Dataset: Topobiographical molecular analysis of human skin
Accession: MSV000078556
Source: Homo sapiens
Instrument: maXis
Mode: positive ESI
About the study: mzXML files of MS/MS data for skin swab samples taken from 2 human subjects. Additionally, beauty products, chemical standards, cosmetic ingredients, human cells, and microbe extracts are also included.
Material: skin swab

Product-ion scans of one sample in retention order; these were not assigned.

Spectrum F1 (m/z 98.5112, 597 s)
88.506 14.4;
89.505 84.2;
90.003 6.8;
90.509 15.4;
91.504 17.8;
98.511 100.0

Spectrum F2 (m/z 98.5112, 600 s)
89.941 95.6;
90.007 100.0;
91.010 87.0

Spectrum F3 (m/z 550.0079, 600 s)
113.965 10.8;
115.958 45.7;
133.969 17.6;
250.923 7.7;
259.940 7.4;
319.933 7.7;
321.927 8.5;
340.919 7.1;
365.132 7.4;
404.848 7.4;
433.161 7.1;
480.055 7.7;
509.000 15.3;
509.972 7.4;
525.995 12.8;
526.483 7.4;
526.991 96.0;
527.491 48.9;
527.994 17.9;
529.492 13.1;
536.993 7.1;
537.510 11.9;
538.496 100.0;
539.003 48.9;
539.499 16.2;
539.996 9.1;
545.505 10.2;
550.016 15.1

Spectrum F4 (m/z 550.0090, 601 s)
113.965 5.9;
115.958 25.3;
131.974 6.9;
133.971 8.9;
337.107 7.1;
453.944 6.9;
508.978 6.5;
509.487 6.1;
517.987 8.3;
525.990 8.3;
526.496 16.4;
526.992 100.0;
527.497 32.4;
527.989 24.5;
528.507 8.3;
529.504 10.3;
530.484 8.5;
536.996 12.6;
537.504 8.5;
538.016 9.5;
538.497 95.7;
539.003 27.9;
539.499 18.2;
539.999 11.3;
540.502 8.1;
545.498 6.9;
545.958 7.3;
550.011 10.7
